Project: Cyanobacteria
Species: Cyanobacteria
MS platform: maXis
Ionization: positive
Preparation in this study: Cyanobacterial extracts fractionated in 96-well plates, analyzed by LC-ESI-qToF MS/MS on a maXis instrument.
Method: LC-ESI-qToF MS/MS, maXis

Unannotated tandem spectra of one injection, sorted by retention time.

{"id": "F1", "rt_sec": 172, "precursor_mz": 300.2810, "mass": [298.0945, 284.0508, 263.7324, 262.1812, 262.1233, 237.1054, 227.0942, 224.1286, 223.9371, 223.0958, 220.9279, 210.1780, 209.1434, 193.0941, 179.0731, 173.0911, 171.1197, 140.1421, 137.0684, 111.0386, 107.0462, 97.0659], "h": [47, 42, 81, 35, 41, 67, 35, 42, 38, 66, 35, 43, 38, 39, 36, 35, 73, 100, 35, 35, 37, 42]}

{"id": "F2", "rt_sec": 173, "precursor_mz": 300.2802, "mass": [300.2758, 292.2638, 291.7576, 285.1047, 264.2366, 263.7346, 262.1562, 243.0548, 241.9948, 236.9466, 235.1668, 221.0667, 220.0992, 219.0936, 219.0619, 198.1043, 195.9837, 180.9891, 169.0869, 140.1411, 135.1155, 123.1164], "h": [100, 5, 5, 4, 9, 7, 4, 5, 5, 5, 7, 4, 9, 8, 4, 4, 4, 5, 4, 12, 4, 5]}

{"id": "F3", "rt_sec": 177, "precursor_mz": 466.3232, "mass": [449.3110, 448.2973, 431.2961, 430.2930, 414.3039, 413.2851, 412.2811, 410.1295, 373.2034, 371.2565, 337.2497, 241.0963, 217.1517, 215.1879, 209.1302, 193.0802, 187.1472, 170.0824, 162.1384, 158.0876, 137.1034, 130.0737], "h": [15, 20, 26, 100, 12, 65, 78, 10, 10, 10, 19, 9, 16, 11, 13, 10, 11, 10, 9, 10, 11, 9]}

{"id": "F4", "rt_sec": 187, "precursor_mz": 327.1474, "mass": [325.2357, 325.0849, 297.1228, 285.2681, 285.0480, 283.1257, 272.9145, 271.0697, 269.1822, 265.1514, 260.9548, 223.0887, 221.0492, 215.0711, 213.0667, 211.0243, 198.9627, 192.0776, 152.9631, 150.0795, 142.9345, 123.0391], "h": [49, 51, 44, 48, 43, 56, 46, 45, 55, 51, 64, 48, 74, 71, 100, 46, 51, 50, 54, 44, 54, 44]}

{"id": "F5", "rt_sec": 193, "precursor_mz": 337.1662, "mass": [308.8461, 303.1545, 301.1400, 283.2142, 277.1021, 257.9701, 242.9279, 237.0725, 233.9143, 221.0433, 220.1180, 219.0978, 207.0941, 187.1455, 166.0532, 165.0510, 161.0605, 145.0554, 136.0497, 135.0409, 129.0678, 124.0512], "h": [8, 11, 8, 9, 27, 14, 9, 15, 9, 8, 11, 49, 8, 8, 13, 100, 8, 13, 8, 15, 8, 10]}

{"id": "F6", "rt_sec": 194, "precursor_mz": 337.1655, "mass": [335.2172, 303.1532, 285.1485, 278.1111, 277.1040, 260.1481, 259.0915, 249.0366, 231.0927, 219.0982, 217.0779, 213.0877, 207.0958, 205.0812, 197.0915, 193.0837, 183.0472, 179.0646, 178.0919, 165.0524, 164.0816, 135.0393], "h": [11, 37, 12, 16, 79, 10, 12, 10, 13, 65, 10, 10, 22, 30, 10, 9, 10, 12, 17, 100, 9, 12]}

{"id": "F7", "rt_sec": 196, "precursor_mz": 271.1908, "mass": [266.9331, 237.0721, 235.0932, 226.0781, 221.0695, 216.9341, 208.9961, 203.1050, 198.1434, 191.0139, 185.0885, 183.9449, 181.0330, 179.0807, 176.0122, 162.9678, 161.0526, 143.0485, 135.9217, 135.8661, 120.9548, 72.0072], "h": [66, 72, 72, 81, 71, 63, 62, 65, 59, 60, 68, 66, 84, 60, 69, 100, 66, 66, 63, 90, 72, 77]}

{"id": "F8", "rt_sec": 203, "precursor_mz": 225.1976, "mass": [225.1948, 223.0930, 213.0997, 207.9880, 193.0832, 190.0940, 185.1297, 184.9661, 184.0372, 179.0838, 174.0090, 168.9465, 165.1608, 165.1275, 162.1335, 158.9699, 152.9583, 143.1212, 138.9696, 101.9494, 100.1105, 93.0723], "h": [100, 10, 7, 6, 6, 6, 5, 9, 7, 6, 7, 7, 7, 8, 5, 7, 5, 11, 6, 6, 6, 6]}

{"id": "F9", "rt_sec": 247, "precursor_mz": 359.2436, "mass": [357.2032, 339.1527, 337.0975, 331.2071, 284.1549, 275.0791, 273.0921, 261.1478, 250.9346, 249.1532, 247.0715, 235.9982, 229.1596, 220.9339, 209.0571, 189.0909, 187.0247, 182.9694, 161.1010, 141.1271, 99.9998, 98.9754], "h": [100, 20, 17, 18, 20, 18, 21, 19, 15, 22, 17, 17, 17, 18, 21, 18, 17, 17, 22, 19, 21, 15]}

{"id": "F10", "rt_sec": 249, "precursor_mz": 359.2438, "mass": [359.2393, 357.1996, 357.1012, 343.2170, 339.1472, 338.9127, 330.0745, 303.1176, 296.2454, 279.1920, 265.0770, 261.1479, 255.0947, 245.0640, 209.0658, 195.0935, 195.0296, 180.9853, 175.0239, 158.9584, 143.0846, 130.0693], "h": [100, 17, 4, 3, 5, 3, 4, 4, 3, 4, 3, 4, 3, 4, 4, 3, 4, 4, 4, 3, 4, 3]}

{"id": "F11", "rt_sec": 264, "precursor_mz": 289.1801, "mass": [287.3190, 287.1628, 273.1810, 270.1629, 269.2215, 269.1464, 269.0974, 267.1257, 250.9283, 218.1265, 213.0445, 205.0077, 153.0943, 147.0785, 146.1146, 144.1032, 143.1227, 137.1361, 127.0543, 117.0717, 111.0806], "h": [65, 100, 37, 45, 42, 36, 37, 44, 44, 42, 34, 39, 46, 51, 49, 29, 45, 45, 43, 44, 45]}

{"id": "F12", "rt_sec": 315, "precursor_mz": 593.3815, "mass": [343.1669, 325.1664, 311.2067, 310.2059, 309.2021, 307.1531, 208.1009, 207.0972], "h": [2, 3, 2, 14, 100, 3, 7, 41]}

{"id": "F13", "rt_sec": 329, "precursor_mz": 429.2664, "mass": [389.2643, 388.2515, 387.2510, 387.1858, 386.1799, 385.6912, 371.2425, 370.2413, 370.0074, 369.2382, 360.9968, 357.7105, 357.0520, 310.0366, 309.2141, 291.1356, 287.8912, 225.0503, 204.1791, 187.1499, 158.9658, 105.0784], "h": [4, 7, 18, 4, 4, 5, 11, 14, 6, 100, 5, 6, 5, 5, 12, 5, 5, 4, 5, 6, 5, 7]}

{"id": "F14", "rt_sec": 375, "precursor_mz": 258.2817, "mass": [256.2966, 256.2552, 251.1300, 250.8053, 234.0209, 229.1324, 215.0245, 212.9224, 209.8290, 207.1734, 194.9822, 189.1620, 181.0777, 180.9808, 179.0997, 149.0669, 147.1147, 134.9538, 119.0777, 107.0812], "h": [100, 31, 43, 35, 23, 26, 24, 33, 33, 22, 29, 24, 19, 24, 31, 24, 24, 25, 26, 30]}

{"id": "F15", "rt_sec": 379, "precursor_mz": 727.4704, "mass": [723.5038, 723.3968, 711.8640, 661.7146, 652.2512, 648.0034, 636.7792, 615.7751, 592.7707, 551.9827, 515.0804, 450.3107, 418.3351, 382.8611, 335.1258, 292.9135, 289.0193, 287.1579, 285.1915, 258.2835, 201.0930], "h": [65, 72, 76, 72, 85, 67, 78, 70, 80, 67, 76, 72, 81, 74, 78, 100, 65, 69, 78, 52, 70]}

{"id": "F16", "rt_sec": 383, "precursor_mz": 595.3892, "mass": [595.3806, 593.3057, 575.3979, 574.7683, 553.3648, 529.7805, 515.7236, 509.2781, 462.8624, 417.1933, 380.9136, 371.1835, 360.8190, 321.2456, 319.2236, 319.1123, 318.1238, 317.1212, 301.1439, 298.1322, 251.0921, 155.0627], "h": [100, 5, 5, 5, 5, 5, 5, 5, 5, 6, 5, 5, 4, 5, 5, 5, 3, 6, 19, 5, 7, 5]}

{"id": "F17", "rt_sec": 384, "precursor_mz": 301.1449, "mass": [293.8419, 285.2227, 282.0051, 279.0847, 275.1122, 267.2027, 257.1237, 219.1465, 201.1685, 187.1132, 185.1296, 173.0979, 167.1182, 157.1010, 147.1185, 145.0995, 131.0857, 117.0752, 105.0662, 99.0170, 95.0858, 84.8830], "h": [44, 63, 53, 45, 78, 72, 53, 54, 62, 48, 61, 56, 54, 100, 89, 50, 70, 52, 67, 58, 55, 43]}

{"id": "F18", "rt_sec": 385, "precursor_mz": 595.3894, "mass": [595.3806, 593.2886, 550.1580, 526.7891, 509.2814, 448.2411, 443.8274, 427.1475, 418.1577, 413.7614, 340.9015, 331.1673, 319.1446, 317.1206, 314.1966, 301.1338, 275.1188, 259.1262, 257.0981, 244.1301, 227.2083, 199.1088], "h": [100, 7, 5, 5, 9, 5, 4, 5, 5, 4, 4, 5, 4, 4, 4, 14, 5, 6, 5, 5, 4, 4]}

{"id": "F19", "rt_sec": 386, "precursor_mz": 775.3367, "mass": [773.1230, 772.4925, 749.3727, 665.2499, 664.2414, 662.9978, 662.2440, 589.3423, 553.9928, 496.7505, 476.2586, 450.1293, 437.2685, 437.1478, 377.1784, 359.1576, 355.2642, 352.0552, 341.2102, 220.0916, 158.9594, 135.0510], "h": [28, 52, 27, 56, 100, 26, 78, 30, 27, 28, 31, 30, 28, 26, 26, 28, 30, 45, 26, 31, 26, 29]}

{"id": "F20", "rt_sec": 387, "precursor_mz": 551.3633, "mass": [551.3562, 514.3193, 490.8107, 478.8073, 465.2430, 457.3043, 425.2187, 420.1707, 412.3901, 394.2479, 373.7652, 353.0729, 332.1641, 288.9088, 276.0799, 238.1127, 218.0677, 216.0946, 195.0351, 186.0868, 156.0756, 132.9084], "h": [100, 3, 3, 3, 9, 3, 3, 3, 4, 3, 3, 3, 4, 3, 3, 4, 3, 3, 4, 3, 3, 3]}

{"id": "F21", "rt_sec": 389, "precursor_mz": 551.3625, "mass": [515.9180, 512.0870, 505.3800, 470.7923, 465.2447, 457.2741, 456.5466, 427.2458, 425.2118, 422.8101, 396.1865, 391.1908, 293.2210, 288.9323, 282.9750, 274.1422, 228.9938, 217.0723, 216.8495, 213.0007, 199.0934, 141.0490], "h": [57, 67, 63, 60, 96, 64, 72, 57, 100, 60, 61, 63, 61, 68, 71, 67, 57, 76, 71, 60, 81, 61]}

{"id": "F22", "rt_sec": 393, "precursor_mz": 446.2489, "mass": [443.3319, 443.2105, 442.2013, 417.1605, 363.2000, 357.1682, 354.2103, 331.2067, 299.1295, 276.0534, 240.9989, 211.0617, 195.0848, 173.0184, 141.0276, 130.9991, 123.0390], "h": [51, 65, 52, 55, 41, 100, 59, 58, 56, 67, 62, 62, 75, 64, 59, 68, 64]}

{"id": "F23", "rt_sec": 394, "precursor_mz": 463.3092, "mass": [438.9927, 437.2430, 422.8999, 418.0147, 403.1615, 397.1702, 389.0755, 385.1750, 383.1659, 338.1760, 337.1483, 311.2255, 308.1712, 299.1467, 277.2751, 248.9048, 234.9869, 199.1310, 188.0602, 157.1041, 145.0241, 127.0429], "h": [70, 67, 78, 62, 78, 65, 93, 85, 68, 67, 60, 63, 65, 88, 73, 100, 88, 65, 62, 75, 58, 65]}

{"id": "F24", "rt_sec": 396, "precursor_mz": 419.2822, "mass": [417.3351, 401.2532, 394.3894, 380.1323, 377.2047, 372.3804, 360.2252, 338.9962, 307.1689, 299.2361, 291.1385, 283.1923, 277.9879, 233.0108, 226.9469, 197.0160, 175.0288, 167.1050, 158.9229, 157.0591, 155.0055, 83.1188], "h": [88, 94, 88, 82, 90, 100, 75, 88, 84, 73, 82, 71, 80, 82, 86, 90, 82, 82, 86, 73, 75, 92]}

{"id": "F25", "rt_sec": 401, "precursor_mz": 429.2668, "mass": [429.2613, 427.2576, 427.1293, 426.2557, 406.9913, 401.2177, 386.1641, 385.1817, 375.1938, 370.2467, 369.2378, 353.2222, 342.0045, 327.2163, 319.2082, 309.2140, 266.7124, 263.2360, 226.9543, 209.1461, 203.1791, 137.1290], "h": [100, 9, 5, 9, 5, 5, 5, 10, 5, 22, 57, 6, 5, 6, 6, 12, 6, 6, 17, 6, 6, 5]}

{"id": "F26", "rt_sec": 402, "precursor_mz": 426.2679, "mass": [426.2628, 410.2704, 391.8996, 387.2639, 387.2365, 370.2424, 369.2367, 367.1718, 311.8896, 310.9834, 310.2222, 309.2250, 288.9158, 278.8916, 266.1536, 257.0309, 226.9592, 174.0219, 147.1242, 121.1017, 105.0681, 99.0902], "h": [13, 13, 17, 27, 13, 35, 100, 17, 14, 16, 14, 15, 40, 15, 13, 13, 14, 14, 17, 16, 12, 15]}

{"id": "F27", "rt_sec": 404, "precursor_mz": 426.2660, "mass": [387.2391, 385.2415, 384.9017, 381.2088, 370.2368, 369.2386, 367.2344, 309.2188, 288.9260, 177.1286, 173.1295, 121.1039, 107.0811, 90.9776], "h": [5, 5, 6, 6, 9, 100, 7, 5, 13, 5, 7, 8, 5, 7]}

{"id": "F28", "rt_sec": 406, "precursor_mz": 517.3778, "mass": [515.1479, 459.1983, 458.8102, 447.0095, 433.8521, 399.6989, 387.2474, 359.1787, 358.8582, 344.8804, 306.8579, 293.9771, 285.1813, 265.1471, 226.9436, 145.0980], "h": [100, 60, 48, 61, 52, 60, 56, 57, 61, 51, 55, 69, 49, 63, 41, 53]}

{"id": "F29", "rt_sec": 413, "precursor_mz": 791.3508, "mass": [789.3420, 742.7192, 725.3373, 679.2615, 678.2508, 677.2681, 676.2505, 665.7617, 652.7557, 639.2841, 490.2437, 489.0255, 465.1384, 391.2769, 387.2478, 347.2027, 334.9297, 252.1178, 226.9486, 203.0569, 135.0068, 107.9664], "h": [100, 13, 12, 33, 45, 12, 33, 11, 11, 11, 17, 14, 11, 12, 14, 11, 12, 11, 13, 11, 12, 14]}

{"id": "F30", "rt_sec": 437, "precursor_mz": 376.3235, "mass": [351.1522, 339.1791, 332.2248, 331.2062, 328.0118, 326.3881, 321.2414, 280.9223, 216.8988, 197.8324, 152.9431, 135.0506, 107.9652], "h": [71, 100, 71, 69, 78, 76, 71, 90, 66, 86, 72, 71, 64]}

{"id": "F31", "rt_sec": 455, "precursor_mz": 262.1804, "mass": [262.1768, 260.2773, 252.8999, 240.1197, 179.9961, 165.0868, 135.0003], "h": [100, 3, 4, 4, 4, 3, 6]}

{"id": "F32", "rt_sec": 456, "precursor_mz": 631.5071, "mass": [537.2383, 504.7369, 430.9133, 394.3274, 393.3161, 392.3101, 392.2744, 374.2983, 362.9248, 352.8752, 311.2474, 290.8746, 263.1800, 263.1247, 262.1767, 260.0814, 228.1877, 226.9490, 220.9283, 192.1386, 158.9610, 144.9670], "h": [5, 4, 5, 5, 21, 67, 5, 8, 7, 4, 4, 5, 16, 7, 100, 5, 5, 6, 7, 4, 5, 4]}

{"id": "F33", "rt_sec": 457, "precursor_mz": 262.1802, "mass": [262.1775, 223.9352, 177.1263, 166.9589, 165.0893, 100.0417], "h": [100, 6, 5, 6, 6, 4]}

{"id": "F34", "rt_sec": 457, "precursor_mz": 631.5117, "mass": [629.3704, 628.4652, 591.0399, 499.0292, 463.2186, 394.3075, 393.3138, 392.3112, 390.3415, 390.3022, 390.2620, 374.3042, 356.9171, 290.8168, 289.9146, 265.1793, 263.1806, 263.1317, 262.1757, 262.0720, 243.1548, 204.9736], "h": [8, 9, 7, 7, 7, 6, 27, 61, 7, 10, 7, 7, 7, 8, 8, 7, 17, 13, 100, 7, 6, 7]}

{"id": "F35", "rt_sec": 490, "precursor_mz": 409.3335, "mass": [409.3278, 399.8988, 389.2755, 379.2137, 355.8039, 350.8845, 338.9009, 314.6901, 299.2189, 299.1844, 240.9091, 203.0456, 195.1181], "h": [100, 8, 6, 7, 7, 4, 7, 7, 7, 7, 9, 8, 7]}

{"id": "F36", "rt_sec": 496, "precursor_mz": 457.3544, "mass": [457.3492, 455.3141, 454.7777, 454.4928, 454.3515, 442.3357, 441.3369, 431.2881, 430.9079, 395.3162, 393.8587, 327.2292, 262.9106, 232.1413, 226.9470, 224.1528, 203.1399, 191.1743, 177.0549, 144.0745, 133.9616, 111.1143], "h": [100, 8, 7, 11, 7, 22, 16, 7, 7, 6, 7, 11, 7, 8, 11, 7, 6, 6, 7, 10, 8, 11]}

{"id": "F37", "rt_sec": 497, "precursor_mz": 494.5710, "mass": [494.5655, 469.6582, 456.3052, 435.0868, 426.3134, 425.3399, 424.9054, 406.7875, 353.3315, 288.9178, 242.2821, 239.1461, 226.9524, 182.0743, 162.0323], "h": [100, 9, 9, 8, 7, 11, 8, 7, 8, 7, 8, 8, 10, 9, 8]}

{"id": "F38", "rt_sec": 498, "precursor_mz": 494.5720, "mass": [491.3093, 467.2712, 455.1151, 436.3162, 428.8683, 425.3273, 412.8997, 399.0883, 360.8721, 357.9330, 320.3299, 312.1749, 289.9281, 288.9225, 268.2949, 259.1288, 243.2571, 242.2802, 240.2707, 235.1246, 226.9497, 168.0562], "h": [63, 46, 46, 63, 47, 44, 57, 44, 39, 57, 53, 43, 72, 85, 51, 60, 51, 78, 48, 48, 100, 46]}

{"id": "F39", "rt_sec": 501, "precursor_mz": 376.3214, "mass": [376.3159, 361.2956, 286.2017, 260.8923, 220.9368, 195.1267], "h": [100, 6, 7, 6, 8, 8]}

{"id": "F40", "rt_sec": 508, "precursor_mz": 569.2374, "mass": [536.2126, 514.8688, 490.6992, 437.8128, 430.9097, 381.2937, 362.9249, 299.2035, 278.1836, 271.0101, 243.0391, 237.1364, 226.9493, 219.0352, 211.0296, 175.1129, 158.9585], "h": [32, 29, 32, 30, 26, 29, 86, 26, 30, 38, 30, 34, 100, 29, 25, 39, 23]}

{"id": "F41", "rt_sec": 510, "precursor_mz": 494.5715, "mass": [494.5644, 492.3902, 491.9619, 467.1846, 465.3065, 458.3644, 457.2486, 454.3294, 440.2450, 435.8127, 430.9194, 428.2544, 424.8179, 288.9165, 270.3066, 269.2997, 260.8840, 243.2941, 242.2813, 226.9515, 161.1312, 138.0605], "h": [100, 4, 4, 4, 4, 4, 4, 5, 4, 4, 5, 5, 4, 8, 6, 4, 4, 5, 5, 8, 4, 4]}

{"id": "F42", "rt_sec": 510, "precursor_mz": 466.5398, "mass": [466.5344, 450.8445, 441.6995, 337.9969, 287.2634, 242.2831, 144.9308], "h": [100, 5, 5, 5, 5, 6, 7]}

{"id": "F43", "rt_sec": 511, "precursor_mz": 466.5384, "mass": [466.5332, 464.3413, 464.2984, 460.3697, 442.1517, 396.1590, 360.8949, 353.2629, 352.8929, 242.2801, 202.0970, 141.0467, 129.9830], "h": [100, 9, 8, 7, 9, 8, 9, 9, 8, 8, 9, 9, 10]}

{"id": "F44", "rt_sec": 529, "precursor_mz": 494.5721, "mass": [494.5662, 492.1395, 471.3117, 468.7787, 451.3062, 427.7859, 411.7119, 409.1876, 405.2995, 394.2063, 382.2959, 362.9228, 288.9192, 270.3170, 252.1598, 226.9473, 222.0688, 191.1825, 185.1136, 184.0995, 158.9660, 117.0859], "h": [100, 3, 3, 3, 3, 2, 2, 2, 3, 3, 3, 4, 4, 3, 3, 5, 3, 3, 3, 3, 2, 3]}

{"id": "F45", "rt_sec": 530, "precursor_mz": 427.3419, "mass": [427.3380, 425.2900, 424.4579, 424.2800, 395.0827, 384.1884, 373.8157, 363.1411, 358.9752, 301.2075, 289.2307, 288.9213, 271.8835, 228.1607, 226.9982, 226.9495, 224.9223, 220.9343, 218.9212, 165.8985, 158.9613, 127.0432], "h": [100, 8, 5, 3, 3, 3, 3, 4, 3, 5, 3, 13, 3, 4, 3, 22, 3, 3, 3, 3, 11, 3]}

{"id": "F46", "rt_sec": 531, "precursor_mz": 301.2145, "mass": [299.1429, 283.1759, 281.9581, 276.2648, 275.2564, 258.2499, 257.2484, 241.8681, 241.2525, 240.2367, 215.1996, 202.1903, 190.9758, 187.0980, 182.1625, 178.1659, 177.1128, 137.1267, 135.0509, 127.1462, 112.0834, 111.1099], "h": [13, 17, 17, 14, 41, 54, 100, 12, 19, 31, 15, 13, 13, 12, 12, 13, 14, 15, 13, 15, 13, 12]}

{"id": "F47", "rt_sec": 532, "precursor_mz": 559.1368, "mass": [557.4693, 556.2994, 535.3107, 521.1802, 454.2021, 373.1128, 369.1999, 315.2521, 303.2164, 302.2148, 301.2082, 301.1720, 292.2492, 288.0094, 286.2998, 273.1052, 239.2534, 109.0634], "h": [4, 3, 4, 5, 5, 5, 5, 6, 7, 27, 100, 12, 8, 6, 4, 5, 4, 4]}

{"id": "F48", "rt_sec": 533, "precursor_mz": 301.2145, "mass": [299.3217, 276.2569, 275.2697, 260.2472, 259.2848, 258.2794, 258.2468, 257.2463, 240.2359, 239.2435, 236.1320, 235.1299, 222.2249, 180.9793, 138.1350, 137.1356, 117.0875, 115.0718, 110.1048], "h": [11, 21, 14, 10, 12, 25, 100, 18, 33, 15, 13, 12, 11, 12, 17, 11, 12, 11, 13]}

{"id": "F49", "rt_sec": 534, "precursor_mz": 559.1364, "mass": [557.4349, 556.5236, 534.6923, 493.4362, 492.1504, 484.8260, 424.8966, 421.3737, 399.1901, 356.9118, 306.9210, 305.8236, 302.2156, 301.2082, 301.1699, 288.9196, 266.0783, 176.0200, 170.0768, 59.9570], "h": [5, 6, 5, 7, 9, 6, 5, 7, 6, 5, 9, 6, 32, 100, 6, 13, 7, 6, 6, 7]}

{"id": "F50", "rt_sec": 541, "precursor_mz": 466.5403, "mass": [462.1011, 444.2260, 423.1177, 398.6868, 391.8332, 354.2709, 353.3086, 353.2377, 351.2019, 336.9297, 330.9868, 295.1913, 273.9218, 270.3153, 263.1105, 262.8716, 253.1593, 246.8491, 242.2771], "h": [64, 66, 89, 100, 100, 93, 61, 64, 73, 62, 64, 93, 93, 82, 73, 64, 62, 62, 82]}

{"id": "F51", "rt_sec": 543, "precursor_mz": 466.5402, "mass": [466.5333, 463.8483, 463.5654, 442.2438, 435.1693, 428.3248, 421.8288, 389.9835, 307.2220, 284.3362, 226.9474, 226.0458, 214.2489, 192.0336, 135.0556], "h": [100, 2, 2, 3, 3, 3, 3, 3, 2, 3, 2, 2, 4, 2, 5]}

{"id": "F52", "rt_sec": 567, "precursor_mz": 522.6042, "mass": [520.5791, 520.3385, 500.2729, 483.2278, 482.3575, 480.2746, 386.9106, 385.2758, 320.8636, 310.8984, 283.1718, 276.9366, 271.3344, 268.3004, 254.9730, 252.8743, 247.1677, 226.9466, 214.1637, 184.8859], "h": [50, 46, 46, 53, 51, 62, 58, 47, 79, 58, 51, 71, 53, 46, 47, 62, 58, 96, 100, 75]}

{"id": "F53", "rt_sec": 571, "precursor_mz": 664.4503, "mass": [662.4611, 661.9583, 661.4502, 632.9199, 632.8798, 596.8455, 592.8358, 579.3441, 495.2725, 460.1730, 436.1411, 433.3855, 421.1584, 414.7821, 386.2503, 381.2894, 277.1779, 251.1237, 226.9453, 158.9611, 141.1578, 66.0715], "h": [51, 53, 83, 58, 61, 51, 60, 53, 74, 57, 65, 71, 49, 58, 49, 100, 53, 71, 88, 81, 57, 64]}

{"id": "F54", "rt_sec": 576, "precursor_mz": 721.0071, "mass": [719.4855, 718.8084, 718.6138, 658.9479, 652.7751, 642.4222, 536.9728, 518.7959, 509.6023, 498.8937, 466.5363, 448.8821, 428.7806, 424.7880, 385.1937, 360.3228, 318.2101, 317.2057, 242.2823, 232.9314, 226.9513, 158.9628], "h": [9, 8, 7, 7, 7, 9, 7, 7, 7, 7, 7, 8, 11, 9, 7, 7, 12, 100, 8, 7, 12, 8]}

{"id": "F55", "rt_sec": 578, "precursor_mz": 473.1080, "mass": [471.3228, 471.1020, 445.2082, 435.3052, 421.1833, 405.8357, 362.0909, 347.6859, 310.8716, 306.8906, 290.9287, 289.0375, 277.7763, 269.9504, 265.9722, 222.0745, 173.1227, 172.1131, 128.1476, 121.0384, 116.0533, 109.1051], "h": [31, 100, 6, 7, 6, 6, 6, 7, 6, 6, 6, 10, 6, 6, 6, 6, 8, 32, 6, 6, 11, 6]}

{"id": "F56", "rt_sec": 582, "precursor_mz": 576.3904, "mass": [576.3836, 574.4022, 573.9199, 573.3930, 566.8982, 566.3823, 565.3809, 482.7658, 438.3640, 437.1813, 381.2948, 380.1918, 370.8810, 362.9283, 336.9311, 325.1534, 320.2870, 306.8977, 268.3047, 261.1158, 226.9451, 144.0791], "h": [100, 6, 5, 8, 5, 5, 5, 6, 5, 5, 5, 6, 5, 5, 5, 5, 6, 12, 6, 5, 8, 6]}

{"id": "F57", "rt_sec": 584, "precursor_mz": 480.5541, "mass": [480.5490, 478.3229, 450.7270, 445.3008, 441.3406, 425.3685, 417.7634, 416.9786, 413.3423, 390.1371, 381.2873, 324.3430, 320.8503, 276.2658, 189.8884, 168.0614, 107.0834], "h": [100, 6, 8, 10, 10, 8, 11, 10, 10, 9, 10, 9, 10, 8, 8, 9, 10]}

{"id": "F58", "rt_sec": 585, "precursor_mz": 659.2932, "mass": [659.2844, 635.0906, 629.2655, 627.2529, 615.2971, 602.2670, 601.2750, 600.2732, 599.3334, 599.2665, 591.3689, 566.8942, 560.7739, 525.8214, 518.2542, 499.2210, 486.2095, 480.8786, 448.9875, 439.2021, 388.8523, 253.8755], "h": [100, 10, 8, 12, 12, 8, 8, 20, 8, 9, 8, 8, 8, 11, 8, 10, 8, 8, 11, 14, 11, 12]}

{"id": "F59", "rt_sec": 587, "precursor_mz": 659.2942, "mass": [641.2625, 628.1271, 627.2584, 621.9221, 620.2950, 615.2836, 609.2505, 599.2632, 583.2737, 569.2752, 554.3676, 541.2192, 536.2231, 524.8355, 509.2222, 501.2321, 470.2615, 456.8246, 334.1331, 252.8723, 226.9486, 158.9633], "h": [70, 44, 99, 50, 44, 58, 74, 100, 57, 49, 47, 59, 49, 44, 45, 86, 56, 45, 56, 51, 56, 47]}

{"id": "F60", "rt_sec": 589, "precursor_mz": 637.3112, "mass": [635.4158, 635.1458, 634.1458, 619.5942, 619.2887, 605.3295, 587.2630, 560.2770, 559.2662, 515.2361, 503.2437, 498.8929, 437.1633, 431.9205, 430.9114, 364.9172, 362.9264, 294.9357, 228.9600, 226.9504, 159.9707, 158.9616], "h": [17, 84, 47, 17, 35, 17, 43, 47, 100, 20, 24, 32, 22, 19, 36, 17, 22, 18, 19, 78, 17, 24]}
